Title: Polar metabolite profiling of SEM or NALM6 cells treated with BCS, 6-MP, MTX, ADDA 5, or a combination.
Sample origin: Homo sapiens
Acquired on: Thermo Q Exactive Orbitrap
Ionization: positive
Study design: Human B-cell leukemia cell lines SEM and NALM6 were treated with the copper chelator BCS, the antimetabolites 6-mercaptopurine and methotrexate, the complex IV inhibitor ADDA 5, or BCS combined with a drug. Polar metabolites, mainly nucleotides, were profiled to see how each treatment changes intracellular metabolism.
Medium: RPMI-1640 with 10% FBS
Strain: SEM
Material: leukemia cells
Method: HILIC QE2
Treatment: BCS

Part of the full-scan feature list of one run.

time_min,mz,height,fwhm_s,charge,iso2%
8.86,294.109,4.9e5,13,-,-
8.86,164.085,4.8e5,9,-,-
8.86,213.048,4.2e5,15,-,-
8.86,114.091,4.0e5,12,-,-
8.86,314.108,3.8e5,16,-,-
8.86,363.070,3.7e5,7,-,-
8.86,199.060,3.6e5,6,-,-
8.86,666.131,3.5e5,15,-,-
8.86,309.129,3.2e5,16,-,-
8.86,405.209,3.1e5,15,-,-
8.86,141.999,2.8e5,16,-,-
8.86,393.102,2.5e5,16,-,-
8.86,98.984,2.5e5,7,-,-
8.86,164.091,2.2e5,6,-,-
8.86,355.022,2.2e5,9,-,-
8.86,414.059,1.8e5,7,-,-
8.86,270.102,1.6e5,30,-,-
8.86,71.073,1.5e5,7,-,-
8.86,211.019,1.5e5,7,-,-
8.88,572.118,1.7e5,12,-,-
8.88,409.117,1.6e5,22,-,-
8.88,416.997,1.3e5,15,-,-
8.93,123.079,2.5e5,30,-,-
8.96,322.113,2.1e5,13,-,-
8.98,155.045,1.3e6,9,-,-
8.98,430.109,1.3e6,10,1,-
8.98,275.076,1.2e6,12,-,-
8.98,247.092,1.2e6,9,1,-
8.98,110.071,1.0e6,18,-,-
8.98,419.081,7.9e5,15,1,-
8.98,408.113,7.7e5,18,-,-
8.98,380.081,5.4e5,16,-,-
8.98,290.086,4.5e5,15,-,-
8.98,334.124,4.4e5,13,-,-
8.98,459.074,3.8e5,10,-,-
8.98,323.108,3.2e5,10,-,-
8.98,315.069,3.1e5,35,-,-
8.98,194.052,2.7e5,10,-,-
8.98,353.118,2.4e5,28,-,-
8.98,379.098,1.9e5,24,-,-
8.98,406.097,1.8e5,21,-,-
8.98,279.090,1.7e5,45,-,-
8.98,403.097,1.6e5,15,-,-
8.98,359.108,1.4e5,10,-,-
9.01,232.043,1.0e6,10,-,-
9.01,173.056,8.1e5,38,-,-
9.01,391.098,7.6e5,10,1,-
9.01,86.060,7.5e5,6,-,-
9.01,214.032,7.0e5,9,-,-
9.01,125.076,5.7e5,6,-,-
9.01,223.092,5.2e5,10,-,-
9.01,208.045,5.0e5,15,-,-
9.01,306.081,4.8e5,15,-,-
9.01,190.035,4.3e5,21,-,-
9.01,177.087,3.9e5,12,-,-
9.01,316.064,3.8e5,10,-,-
9.01,119.045,3.3e5,9,-,-
9.01,207.098,3.0e5,10,-,-
9.01,329.145,2.6e5,13,-,-
9.01,361.087,2.4e5,16,-,-
9.01,379.086,2.3e5,13,-,-
9.01,383.012,2.0e5,9,-,-
9.01,358.124,1.8e5,18,-,-
9.01,281.098,1.8e5,7,-,-
9.01,164.091,1.7e5,13,-,-
9.01,165.066,1.4e5,13,-,-
9.01,182.052,1.4e5,10,-,-
9.03,238.092,6.5e5,9,-,-
9.03,248.035,4.6e5,9,-,-
9.03,339.108,2.9e5,7,-,-
9.03,123.040,2.9e5,13,-,-
9.03,116.071,2.7e5,53,-,-
9.03,72.081,2.5e5,15,-,-
9.03,331.113,2.2e5,13,-,-
9.03,370.052,2.0e5,10,-,-
9.03,351.103,1.9e5,15,-,-
9.03,164.067,1.4e5,21,-,-
9.03,164.143,1.3e5,18,-,-
9.06,280.136,4.2e5,220,-,-
9.06,122.071,3.0e5,15,-,-
9.06,244.191,2.4e5,26,-,-
9.06,582.989,2.3e5,19,-,-
9.06,343.076,1.5e5,16,-,-
9.06,352.123,1.4e5,15,-,-
9.08,265.111,7.1e5,18,-,-
9.08,332.562,3.4e5,9,-,-
9.08,307.113,2.6e5,38,-,-
9.08,189.196,2.1e5,13,-,-
9.08,306.263,2.0e5,19,-,-
9.08,358.073,1.7e5,22,-,-
9.08,371.041,1.4e5,18,-,-
9.08,144.048,1.3e5,18,-,-
9.10,136.062,9.4e5,16,-,-
9.10,88.076,8.1e5,16,-,-
9.10,243.097,8.1e5,15,-,-
9.10,181.097,5.4e5,32,-,-
9.10,686.097,4.3e5,12,-,-
9.10,374.130,3.3e5,13,-,-
9.10,175.043,2.0e5,40,-,-
9.10,211.108,2.0e5,31,-,-
